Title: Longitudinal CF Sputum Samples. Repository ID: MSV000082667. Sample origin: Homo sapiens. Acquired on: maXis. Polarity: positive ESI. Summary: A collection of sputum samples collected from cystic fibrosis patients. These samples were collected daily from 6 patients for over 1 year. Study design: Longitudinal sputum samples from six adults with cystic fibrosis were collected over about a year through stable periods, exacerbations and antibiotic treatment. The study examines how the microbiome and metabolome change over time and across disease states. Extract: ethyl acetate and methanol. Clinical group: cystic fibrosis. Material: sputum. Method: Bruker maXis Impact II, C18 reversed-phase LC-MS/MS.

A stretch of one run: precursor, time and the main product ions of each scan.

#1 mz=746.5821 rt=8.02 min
{"moz": [184.0730,605.5491,603.5335,606.5549,604.5367,185.0761,607.5526,265.2500,308.2904,361.2794],
 "i": [100,27,14,13,6,5,3,3,2,2]}

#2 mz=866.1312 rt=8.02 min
{"moz": [603.5331,604.5375,605.5466,866.1326,606.5477,520.5105,366.1390,184.0694,345.2369,521.5140,788.3682,453.3793,368.1458,844.6445,204.0916,361.2880,607.5736,339.1562,536.8116,791.0168,506.3862,413.2741,115.0713,267.2697,477.3791,862.6102,263.2376,466.1916],
 "i": [100,59,39,36,15,14,11,10,8,8,7,6,5,5,5,5,5,5,5,5,5,5,5,4,4,4,4,4]}

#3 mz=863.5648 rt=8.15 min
{"moz": [603.5347,605.5448,184.0729,604.5447,264.2736,185.0757,520.5153,521.5157,265.2577,263.2380,389.3071,606.5381,719.6297,859.5513,474.3679,714.8660,147.1125,534.2072,824.9542,361.3823,267.2658,387.2875,138.0560,450.3281,266.2529,817.8004,296.1970,424.2241],
 "i": [100,43,43,38,19,18,14,12,12,12,11,8,7,6,6,6,6,6,6,6,6,6,6,5,5,5,5,5]}

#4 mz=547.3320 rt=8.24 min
{"moz": [375.1718,319.1089,376.1729,431.2339,263.0438,487.2984,432.2362,377.1754,509.2816,264.0474,357.2087,339.1719,221.1124,378.1747,137.1284,185.1308,56.0001,228.9838],
 "i": [100,35,28,27,8,8,8,5,5,3,3,3,2,2,2,2,2,2]}

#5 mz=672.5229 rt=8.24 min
{"moz": [264.2676,184.0714,138.0530,133.0843,265.2678,168.0639,186.0772,366.1367,252.2692,459.2784,89.0583,177.1127,266.2851,204.0851,672.5137,613.6158,96.0431,111.0860,247.1527,109.1019,268.1763,136.0745,253.2644,283.2838,627.2708,433.7092,379.1964,281.1308],
 "i": [100,67,45,36,27,24,15,14,14,14,12,12,12,10,9,7,7,7,7,6,6,6,6,6,6,6,6,5]}

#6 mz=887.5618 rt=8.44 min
{"moz": [627.5342,184.0725,341.3049,628.5329,629.5457,630.5457,342.3088,283.0181,269.2269,287.2409,631.5568,204.1821,885.7438,884.7216,163.1456,885.5685,249.1070,420.0540,267.2670,153.1697,83.0997,527.3564,391.3117,322.1270,97.1194,104.1066,197.1260,111.0524],
 "i": [100,57,39,35,33,14,14,13,10,6,5,5,5,4,4,4,4,3,3,3,3,3,3,3,3,3,3,3]}

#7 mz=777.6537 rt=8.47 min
{"moz": [184.0729,774.6299,773.6215,775.6361,361.2738,387.2848,185.0753,389.3048,637.5523,388.2917,639.5660,774.5396,392.2838,186.0759,777.6526,775.5424,418.3071,362.2756,591.5725,390.2747,638.5572,591.5300,307.2973,339.2836],
 "i": [100,27,19,17,12,12,11,10,7,7,6,5,4,4,4,4,3,3,3,3,3,2,2,2]}

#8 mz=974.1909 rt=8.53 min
{"moz": [630.6177,631.6230,954.7180,955.7346,632.6277,648.6236,649.6273,612.6125,650.6418,782.3721,746.3442,804.3199,729.5079,944.5318,746.2930,775.6412,545.2867,956.7559,630.4028,958.7574,417.1411,529.2404,957.7693,95.0843,792.3699,264.2737,863.9578,679.4192],
 "i": [100,74,52,28,25,24,22,21,15,14,11,10,10,10,9,9,9,9,9,8,8,8,8,8,8,7,7,7]}

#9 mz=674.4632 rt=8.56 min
{"moz": [184.0737,267.1212,323.1860,313.2735,415.1735,185.1002,471.2299,527.3038,416.1697,185.0778,489.2470,243.0764,347.0146,264.2667,369.1964,266.2826,205.0924,290.2869,151.1152,195.0985,211.2007,127.1114,295.1390,433.1838,364.2890,265.2697,107.0486,184.0454],
 "i": [100,16,13,10,8,8,8,6,6,5,5,5,5,5,4,4,4,4,4,4,4,4,4,4,4,4,4,4]}

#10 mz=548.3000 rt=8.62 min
{"moz": [119.0851,263.1275,133.0632,120.0889,135.0837,264.1286,91.0551,107.0846,531.2716,157.1017,105.0737,136.0811,378.4084,206.0890,135.1264],
 "i": [100,26,18,11,7,5,4,4,4,3,3,3,2,2,2]}

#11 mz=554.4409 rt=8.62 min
{"moz": [340.3199,283.2626,341.3219,554.4352,123.1171,102.0899,284.2623,342.3229,115.0387,128.1031,366.3311,109.1008],
 "i": [100,43,28,15,13,13,9,4,4,3,3,3]}

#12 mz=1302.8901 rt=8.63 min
{"moz": [772.6216,773.6221,774.6303,184.0725,769.5977,768.5988,775.6356,776.6501,794.6013,774.5521,771.6006,732.5646,770.5870],
 "i": [100,43,26,21,11,10,6,3,3,2,2,2,2]}

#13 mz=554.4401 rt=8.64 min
{"moz": [340.3208,341.3226,283.2603,123.1178,554.4369,366.3369,102.0901,342.3260,284.2700,115.0405,132.1036,81.0735,111.0874,124.1179,265.1488,219.1464,433.3307,101.0573,155.0666,255.1606,269.2167,178.1167,282.2691,159.1180,338.0369,379.4076,435.3706],
 "i": [100,27,20,15,12,7,6,5,4,4,3,3,3,3,2,2,2,2,2,2,2,2,2,2,2,2,2]}

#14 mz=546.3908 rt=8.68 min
{"moz": [374.3779,375.3830,392.3869,155.0077,546.3880,161.1362,123.0818,472.3444,393.3884,142.0267,473.3568,544.3322,199.0731,84.0799,119.0920,431.2310,184.0712,279.1168,321.1606,238.1139,168.2040,528.3824,109.1007,191.1796,374.4379,491.3189,189.1315,378.4043],
 "i": [100,25,21,21,11,8,8,7,6,6,6,6,5,5,5,5,5,5,5,5,4,4,4,4,4,4,4,4]}

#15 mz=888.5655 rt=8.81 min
{"moz": [627.5320,184.0731,628.5380,629.5498,341.3006,630.5584,631.5549,283.0228,247.1397,395.3096,97.1071,885.7336,772.6334,421.2711,553.3442,123.1128,173.0975,604.5367,98.9848,184.1487,884.7579,721.3794,342.3022,629.6395,288.2413,830.5862,95.0889,283.1217],
 "i": [100,65,54,40,18,17,14,11,8,8,7,6,6,6,6,6,6,5,5,5,5,5,5,5,5,5,4,4]}

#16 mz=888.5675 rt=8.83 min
{"moz": [627.5324,184.0730,628.5358,629.5448,341.3009,630.5565,342.3096,185.0730,283.0172,631.5690,885.7629,203.1836,186.0752,628.4524,411.3116,740.4570,884.7412,336.2178,133.0995,851.6360,245.2318,125.0942,147.0792,644.6262,361.2670,411.1559,265.0990,319.1435],
 "i": [100,53,42,36,29,18,10,8,7,7,6,5,4,4,4,4,3,3,3,3,3,3,3,3,3,3,3,3]}

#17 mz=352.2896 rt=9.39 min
{"moz": [184.0733,264.2672,125.0019,265.2726,256.2590,86.0957,81.0719,79.0552,124.9844,185.0755,82.0650],
 "i": [100,90,18,13,6,4,3,3,2,2,2]}

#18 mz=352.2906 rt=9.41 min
{"moz": [184.0725,264.2682,265.2709,86.0968,124.9976,256.2575,266.2786,133.1033,186.0766,225.0895,265.2416,107.0846,185.0728,97.1040,221.1104],
 "i": [100,85,15,11,10,4,3,2,2,2,2,2,2,2,2]}

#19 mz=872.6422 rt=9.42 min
{"moz": [184.0720,872.6506,813.5688,815.5988,816.5818,185.0717,146.9787,671.6198,124.9976,389.3746,669.6483,806.5829,870.6340,817.6154,123.1195,589.4473,590.2568,834.5516,760.6132,409.2528,345.3151,818.5946],
 "i": [100,8,7,6,5,5,4,4,4,2,2,2,2,2,2,2,2,2,2,2,2,2]}

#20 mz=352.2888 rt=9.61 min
{"moz": [184.0735,264.2663,265.2691,86.0946,124.9965,266.2690,350.1705,256.2577,184.1792,121.1103,123.1130,126.0008,179.0664,277.1359,93.0746,185.0744,182.1887,184.1224,193.0811,288.1586,257.2684,82.0650,165.0861],
 "i": [100,70,17,10,8,6,4,4,4,3,3,3,3,3,3,3,3,2,2,2,2,2,2]}

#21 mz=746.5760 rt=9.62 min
{"moz": [184.0727,605.5469,606.5526,185.0755,603.5316,744.5850,604.5361,607.5483],
 "i": [100,28,11,6,5,4,3,2]}

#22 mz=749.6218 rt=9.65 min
{"moz": [184.0727,361.2715,605.5488,606.5510,185.0766,362.2760,392.2914,607.5513,203.1799,390.2762,746.6003,611.5388,307.3002,330.2770,308.2959,385.2704,747.6105],
 "i": [100,46,34,22,11,10,10,6,5,5,4,4,3,3,2,2,2]}

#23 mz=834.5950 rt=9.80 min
{"moz": [184.0727,492.4767,264.2684,236.2367,493.4783,361.2735,816.5843,474.4650,185.0763,265.2699,362.2798,475.4671,474.3694,817.5819,282.2807,237.2375,494.4878,254.2468,476.4788,832.5861,831.6960,203.1760,832.7198,834.5995,830.6979,363.2841,510.4875,186.0752],
 "i": [100,64,35,32,27,21,14,13,9,7,6,6,6,5,5,5,5,4,4,4,4,4,3,3,3,3,3,3]}

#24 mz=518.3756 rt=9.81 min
{"moz": [361.1911,417.2520,362.1949,305.1314,418.2561,363.2045,164.0733,181.0867,165.0902,361.2369,307.1208,473.3175,350.3761,362.2783,135.1190,184.0806,173.0371,107.0828,255.1558,306.1275,475.3186,505.3430,111.0789],
 "i": [100,35,35,19,10,8,8,8,7,7,7,6,5,5,5,5,5,5,5,5,4,4,4]}

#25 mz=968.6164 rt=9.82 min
{"moz": [495.2997,725.5524,184.0723,496.3035,782.5742,811.5930,185.0774,497.2855,891.0154,493.2596,475.3191,494.4690,770.5963,631.6299,469.3563,792.6847,810.5773,646.6306,340.2881,162.9512,457.2478,816.6069,526.3531,901.5393,666.4800,783.6155,418.2555,492.4683],
 "i": [100,29,28,19,17,14,10,10,8,8,7,7,7,6,6,6,6,6,6,6,6,6,5,5,5,5,5,5]}

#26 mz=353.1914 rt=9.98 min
{"moz": [184.0725,264.2676,124.9986,265.2704,185.0769,93.0747,77.0374,86.0941,173.1335,86.0609,223.0755,351.1775,137.0912,247.2361,243.0512,168.0819],
 "i": [100,66,48,16,14,11,10,8,8,8,8,7,7,7,6,6]}

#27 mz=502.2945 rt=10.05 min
{"moz": [375.2097,319.1441,431.2673,263.0840,376.2071,487.3343,175.1543,361.2916,146.1004,203.1819,133.1086,120.9635,375.3301,131.0873,488.3134,264.0883,223.0963,187.0824,243.0880,341.2544,331.2801,154.0420,320.1383,373.3201,137.0928,105.0683,177.1226,305.1645],
 "i": [100,45,41,27,21,11,8,8,7,7,7,7,7,6,6,6,6,5,5,5,5,5,5,5,5,5,4,4]}

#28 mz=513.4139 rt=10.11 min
{"moz": [513.4108,256.2618,191.1039,97.0639,164.1499,188.1148,125.0874,224.1322,97.1019,361.2798,339.1824,179.1769,197.0791,183.0656,197.1317,251.0918,309.3026,353.3009,284.2715,378.2220,367.1624,427.1963,283.2713,229.1944],
 "i": [100,23,21,15,8,8,7,7,7,7,7,6,6,6,6,6,6,6,6,6,6,6,5,5]}

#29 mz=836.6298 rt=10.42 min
{"moz": [184.0729,361.2740,146.9794,362.2757,777.5346,474.3773,389.3062,776.5831,653.5508,778.6117,833.5821,390.3049,695.6430,654.6226,832.6510,693.6113,833.6664,747.4979,185.0745,834.6119,834.5336,86.0947,650.5071,363.2874,832.7198,475.3730,774.5212,832.5529],
 "i": [100,86,26,24,22,19,16,14,14,13,12,12,10,10,10,10,10,9,9,9,8,8,8,8,8,8,8,8]}

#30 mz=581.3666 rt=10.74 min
{"moz": [581.3707,282.2764,193.0841,579.3054,221.1092,281.2925,435.2350,349.2057,299.3024,283.2829,248.0849,325.1589,191.1936,207.1389,163.0744,123.0406,247.1236,413.3849,279.2677,295.1526,313.1540,451.2740,179.0667,123.0788,281.1292,98.1032,578.4268,269.1281],
 "i": [100,27,18,14,13,12,12,11,11,11,11,11,11,10,10,10,10,10,9,9,9,9,9,8,8,8,8,8]}
